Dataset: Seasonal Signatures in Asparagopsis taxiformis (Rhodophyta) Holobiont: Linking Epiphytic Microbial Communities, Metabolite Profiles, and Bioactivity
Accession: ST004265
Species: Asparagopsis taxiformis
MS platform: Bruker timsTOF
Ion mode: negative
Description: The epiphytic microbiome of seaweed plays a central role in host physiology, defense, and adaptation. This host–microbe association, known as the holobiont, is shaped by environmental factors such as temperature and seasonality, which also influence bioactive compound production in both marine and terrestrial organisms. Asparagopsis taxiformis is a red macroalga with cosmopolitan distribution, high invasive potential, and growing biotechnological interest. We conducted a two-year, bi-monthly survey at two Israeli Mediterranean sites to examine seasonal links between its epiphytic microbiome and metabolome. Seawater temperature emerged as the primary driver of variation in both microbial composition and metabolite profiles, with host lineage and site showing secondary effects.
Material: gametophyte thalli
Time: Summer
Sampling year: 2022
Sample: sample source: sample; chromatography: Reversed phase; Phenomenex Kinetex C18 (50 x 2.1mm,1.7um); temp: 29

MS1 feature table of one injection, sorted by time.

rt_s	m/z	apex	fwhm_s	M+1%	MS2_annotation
567	307.265	3.6e3	13	-
569	621.441	4.1e3	8	-
571	658.278	1.8e4	13	31
571	672.294	1.2e4	13	-
572	157.123	1.1e4	13	-
572	949.421	7.4e3	7	-
572	691.456	5.8e3	9	-
572	297.280	4.7e3	11	-
572	1001.372	4.2e3	8	-
574	591.430	3.0e4	9	39
574	242.176	1.9e4	13	-
576	765.482	1.0e6	7	43
576	720.294	3.3e3	11	-
578	403.265	1.2e4	9	-
578	653.429	3.6e3	32	39
580	791.498	4.3e4	8	46
580	567.390	1.7e4	11	37
580	841.513	1.5e4	6	53
582	295.265	1.2e5	9	20
582	339.327	6.2e4	13	24
582	953.371	6.3e3	6	-
582	423.421	4.2e3	71	33
582	625.560	3.0e3	11	-
584	223.029	1.2e4	9	-
584	381.374	1.2e4	28	32
584	561.420	9.7e3	8	35
584	721.503	6.0e3	9	-
586	369.301	2.0e4	8	22
586	605.446	1.1e4	9	41
586	676.278	7.2e3	15	37
586	496.282	6.5e3	17	32
586	680.318	4.8e3	17	34
587	686.308	1.7e5	17	30
587	700.324	9.5e4	17	32
587	516.288	1.6e4	17	31
587	640.303	1.3e4	15	30
587	779.497	1.3e4	8	-
587	476.276	7.1e3	17	32
587	391.021	4.3e3	17	-
587	332.296	4.0e3	19	-
589	658.277	3.5e4	13	30
589	672.293	2.5e4	9	28
589	556.301	4.5e3	17	40
589	488.257	4.5e3	9	-
589	405.037	4.3e3	17	-
589	612.272	4.2e3	9	-
589	448.244	2.9e3	9	-
591	667.421	1.4e4	6	-
593	575.435	1.9e4	7	40
595	283.264	7.6e5	7	19
595	693.471	3.1e4	9	42
595	613.560	2.0e4	7	42
595	489.337	3.0e3	24	-
595	481.303	2.8e3	111	-
597	383.353	1.5e4	9	24
599	793.514	2.4e5	8	45
601	859.536	6.4e3	8	-
601	769.499	4.0e3	8	-
601	479.374	2.9e3	9	-
601	555.267	2.8e3	102	-
602	309.280	1.3e4	9	-
602	819.529	1.1e4	8	39
602	351.203	4.2e3	124	26
602	949.609	3.4e3	13	49
604	719.487	7.3e3	9	41
606	367.358	2.7e4	17	33
606	441.263	5.4e3	49	-
606	589.451	4.4e3	9	-
606	653.512	3.3e3	8	-
608	451.293	1.3e4	112	29
610	720.295	4.9e3	11	-
610	832.324	4.3e3	40	44
610	328.287	4.1e3	9	-
610	214.835	3.3e3	85	-
612	460.330	8.2e3	8	-
612	707.487	6.1e3	9	-
614	405.286	8.7e3	73	36
614	465.308	3.9e3	57	-
616	395.390	8.9e3	28	34
616	456.872	5.1e3	13	64
616	818.309	3.3e3	36	-
618	389.309	2.5e5	75	29
618	375.294	9.2e4	77	28
618	311.296	1.0e4	8	-
618	670.508	3.5e3	8	-
618	851.491	2.9e3	9	-
619	407.353	8.3e3	8	-
619	182.989	4.3e3	181	-
619	332.295	2.9e3	19	-
621	686.309	8.5e4	15	-
621	459.327	4.9e4	9	39
621	700.325	4.8e4	15	35
621	655.423	4.1e3	17	-
623	365.265	4.9e3	62	-
623	505.332	3.7e3	19	-
623	603.467	3.6e3	11	-
625	821.545	1.5e4	8	45
625	297.280	1.2e4	9	-
625	621.438	9.5e3	8	42
625	607.422	7.2e3	9	-
625	216.833	5.9e3	106	-
625	789.572	2.9e3	30	51
627	663.488	7.2e3	103	-
627	218.831	3.2e3	95	-
629	519.391	3.1e5	111	38
629	297.048	4.7e3	8	-
631	759.522	8.0e3	9	-
631	682.334	6.6e3	19	42
631	745.510	4.6e3	9	-
631	735.482	2.8e3	11	-
633	329.289	1.1e5	45	25
633	668.319	9.8e3	11	36
636	422.841	3.9e3	7	-
638	451.452	4.3e3	62	-
638	664.490	3.7e3	114	-
638	328.286	3.6e3	11	-
638	734.310	3.3e3	26	-
638	736.289	3.1e3	13	-
638	344.281	2.9e3	13	-
640	112.986	2.4e4	106	-
640	326.271	1.4e4	11	25
640	831.675	7.7e3	92	-
640	365.285	4.0e3	17	-
640	282.281	3.3e3	15	-
642	459.327	1.7e4	11	-
642	581.358	4.8e3	94	-
642	409.312	4.2e3	11	-
642	403.325	3.8e3	88	-
644	509.362	1.1e5	81	38
644	721.502	1.2e4	11	45
644	769.547	1.0e4	13	48
644	785.543	6.4e3	9	55
644	196.902	5.1e3	47	-
644	909.392	4.7e3	11	-
644	485.272	3.8e3	77	-
644	732.295	3.5e3	9	-
644	419.152	3.2e3	96	-
644	746.346	3.0e3	24	-
646	701.594	4.9e5	51	-
646	703.597	9.7e4	51	31
646	654.303	3.5e4	9	29
646	593.374	2.7e4	55	-
646	619.484	2.3e4	85	-
646	587.340	2.1e4	70	43
646	786.672	2.0e4	70	-
646	747.519	1.6e4	9	46
646	653.459	1.4e4	75	52
646	162.983	1.0e4	8	-
646	536.409	8.5e3	53	-
646	505.332	7.4e3	8	-
646	611.330	7.3e3	58	55
646	730.628	4.7e3	51	-
646	771.527	4.6e3	8	41
646	534.303	4.2e3	6	-
646	935.408	3.7e3	8	-
646	761.577	3.7e3	73	-
646	804.501	3.6e3	42	-
646	931.422	3.5e3	11	-
646	537.397	2.8e3	78	-
646	515.282	2.8e3	74	-
648	641.573	1.0e5	54	53
648	475.386	3.7e4	66	28
648	977.461	7.9e3	21	47
648	773.534	7.3e3	11	56
648	821.647	4.5e3	54	68
648	638.288	3.9e3	15	-
648	719.551	3.7e3	31	53
648	357.320	3.2e3	57	-
649	718.315	1.0e6	15	31
649	704.300	4.5e5	17	32
649	312.291	2.4e5	15	22
649	677.550	1.7e5	58	51
649	694.271	9.6e4	15	30
649	336.328	6.8e4	8	24
649	305.198	6.7e4	84	23
649	423.028	5.0e4	15	10
649	239.078	3.9e4	88	16
649	1175.776	2.8e4	15	80
649	551.363	2.0e4	55	42
649	396.349	1.9e4	8	22
649	598.276	1.3e4	15	31
649	658.291	6.9e3	17	34
649	963.446	6.3e3	21	50
649	172.958	5.6e3	15	-
649	953.417	5.6e3	19	55
649	578.269	5.3e3	15	-
649	718.605	5.0e3	39	58
649	539.327	3.7e3	58	45
649	299.045	3.5e3	84	-
649	840.478	3.4e3	41	52
649	365.219	3.1e3	55	-
649	1211.754	2.9e3	13	90
651	635.453	8.7e4	8	41	C37H63O8-
651	621.438	6.6e4	8	41
651	449.295	5.8e4	113	-
651	611.409	2.2e4	8	40
651	365.165	1.5e4	82	-
651	409.012	1.0e4	17	-
651	1173.760	3.8e3	15	75
651	682.634	3.8e3	42	47
651	527.448	3.8e3	59	-
651	479.305	3.6e3	56	-
651	569.329	3.2e3	71	-
653	473.385	3.3e5	66	37
653	533.352	5.2e4	58	46
653	643.576	1.8e4	54	33
653	594.376	1.4e4	55	47
653	549.384	5.7e3	76	43
653	552.464	5.1e3	9	-
653	678.452	5.0e3	48	63
653	221.067	4.1e3	76	-
653	561.438	4.0e3	52	45
653	590.339	3.9e3	74	-
653	611.453	2.9e3	19	-
653	1119.714	2.8e3	8	-
653	845.636	2.8e3	45	76
655	702.597	2.5e5	49	-
655	533.407	2.5e5	57	40
655	785.670	2.9e4	64	-
655	484.306	2.1e4	9	28
655	801.573	1.3e4	23	47
655	791.544	6.2e3	27	51
655	597.369	4.5e3	58	-
655	864.522	3.9e3	36	58
655	850.506	3.3e3	47	-
657	835.558	4.5e4	9	53
657	821.542	3.0e4	11	50
657	815.589	1.9e4	22	54
657	811.513	1.3e4	11	49
657	787.673	8.9e3	68	39
657	417.341	8.0e3	69	34
657	620.484	7.1e3	88	-
657	366.166	4.7e3	74	-
657	253.093	4.6e3	62	-
657	735.524	4.1e3	26	58
657	893.472	4.1e3	11	59
657	775.538	3.7e3	11	-
659	617.483	1.1e5	86	51
659	662.327	9.3e3	9	35
659	729.626	8.2e3	52	-
659	648.312	7.7e3	11	-
659	668.318	7.4e3	11	38
659	241.075	5.7e3	73	-
659	509.262	5.4e3	120	46
659	682.334	4.7e3	11	-
661	687.579	4.4e5	88	54
661	915.599	3.3e5	7	61
661	961.604	6.1e4	7	60
661	951.575	4.5e4	7	61
661	521.392	3.9e4	111	27
661	579.358	2.4e4	100	44
661	450.296	2.2e4	112	-
661	715.610	1.2e4	75	-
661	1033.534	9.3e3	5	70
661	677.450	8.1e3	55	-
661	975.621	6.8e3	7	-
661	655.422	6.5e3	7	-
661	737.470	4.5e3	50	-
661	501.417	3.9e3	60	-
661	525.311	3.1e3	110	-
663	311.296	2.9e4	9	-
663	723.455	4.3e3	98	68
663	391.359	3.7e3	10	-
664	114.934	4.9e4	44	-
664	547.422	8.8e3	96	44
664	161.101	8.4e3	53	-
664	100.926	7.6e3	41	-
666	116.929	1.0e6	44	-
666	126.905	1.5e5	204	-
666	117.929	1.2e5	44	-
666	337.312	1.9e4	8	27
666	158.939	9.0e3	41	-
666	680.620	8.6e3	35	55
666	726.626	5.8e3	33	47
666	380.715	5.3e3	47	-
666	740.641	4.5e3	34	56
666	172.843	4.4e3	78	-
666	101.934	4.1e3	66	-
666	709.489	3.5e3	34	-
666	114.949	3.2e3	41	-
668	529.463	8.2e4	26	37
668	798.556	3.2e3	22	63
669	353.343	3.8e4	12	26
669	100.934	3.5e4	74	-
669	623.453	3.1e4	9	38
669	716.607	8.7e3	65	50
669	832.678	5.3e3	87	-
669	759.509	4.9e3	41	73
669	564.344	4.7e3	6	-
669	141.017	3.7e3	58	-
669	759.618	3.0e3	70	63
669	436.856	2.9e3	8	-
671	434.309	2.0e4	7	29
671	364.322	5.2e3	6	-
671	959.496	2.8e3	16	-
672	973.511	2.8e3	16	62
674	130.944	1.5e4	44	-
674	115.921	6.1e3	67	-
676	282.281	3.8e4	9	17
676	672.274	8.4e3	9	33
677	700.324	9.7e4	10	30
677	676.279	1.2e4	11	31
677	516.288	8.3e3	11	33
677	640.302	6.7e3	10	27
677	476.276	4.0e3	10	-
677	496.282	3.9e3	9	-
679	686.309	1.8e5	10	31
684	566.480	3.1e3	11	-
691	198.898	1.3e4	41	-
692	238.913	8.2e3	27	-
694	196.902	8.0e3	75	-
694	176.950	3.0e3	25	-
694	356.849	2.9e3	29	-
695	236.916	1.0e4	23	-
698	318.886	4.0e3	15	-
699	119.925	4.8e3	14	-
699	320.882	2.8e3	14	-
700	118.925	4.5e4	14	-
700	200.893	3.8e4	14	-
700	122.970	2.5e4	11	-
700	216.854	1.7e4	45	-
700	360.840	4.4e3	10	-
700	217.854	4.3e3	45	-
700	240.908	3.0e3	24	-
700	154.948	2.9e3	23	-
702	278.872	1.3e4	18	-
702	277.875	1.1e4	18	-
702	178.945	6.6e3	18	-
702	256.847	6.2e3	19	24
702	201.893	6.2e3	14	-
702	511.183	4.1e3	15	-
702	436.821	3.5e3	18	-
703	276.875	4.8e4	21	-
703	180.941	5.7e3	14	-
703	174.888	4.8e3	22	-
703	100.968	2.9e3	19	-
705	134.895	1.2e5	25	-
705	136.892	4.1e4	25	-
705	132.900	6.3e3	25	-
705	137.892	4.8e3	23	-
705	416.815	4.7e3	19	30
705	199.851	2.8e3	44	-
706	135.895	1.4e4	26	-
706	226.831	1.1e4	28	-
709	196.869	3.1e3	17	-
710	354.854	4.2e3	19	-
711	274.880	5.6e3	20	-
715	352.861	5.2e3	22	-
715	246.899	4.4e3	19	-
716	286.891	3.6e3	18	-
718	392.855	3.2e3	26	-
719	156.921	4.1e3	52	-
725	244.875	9.2e3	51	-
725	138.911	5.8e3	62	-
726	240.871	3.6e3	21	-
726	238.870	2.8e3	17	-
727	194.906	5.1e4	72	-
727	195.906	9.1e3	72	-
728	178.903	5.3e3	56	-
728	140.978	3.6e3	50	-
729	176.896	5.8e3	74	-
730	350.840	4.6e3	41	-
730	367.883	3.4e3	25	-
732	400.869	2.3e4	30	9
732	272.884	6.3e3	76	-
732	100.986	6.2e3	61	-
732	284.868	5.2e3	42	-
732	192.912	2.9e3	65	-
733	440.861	1.2e4	30	-
733	312.915	9.8e3	40	-
733	506.833	8.2e3	29	-
733	546.826	4.1e3	28	-
733	416.842	3.7e3	42	-
734	294.904	1.7e4	41	-
734	206.950	1.3e4	48	-
734	612.797	5.8e3	23	-
734	162.960	4.0e3	53	-
735	228.932	1.7e4	45	-
735	456.804	5.0e3	32	-
735	347.887	4.1e3	24	-
735	375.855	2.9e3	23	-
736	390.832	4.7e3	40	-
737	334.897	2.3e4	37	-
738	350.871	3.5e3	44	-
739	188.940	2.4e4	54	-
741	144.976	6.2e3	52	-
794	217.003	3.6e3	50	-
801	141.017	5.0e3	118	-
812	222.915	4.0e3	64	-
817	400.869	7.6e3	35	-
817	328.880	3.8e3	54	-
817	394.851	3.6e3	45	-
818	440.861	3.5e3	33	-
820	144.965	4.2e3	11	-
821	299.045	3.3e3	13	-
823	140.978	3.8e3	40	-
823	339.004	3.7e3	11	-
824	239.078	3.6e4	11	17
824	261.060	8.1e3	10	-
824	221.067	5.6e3	11	-
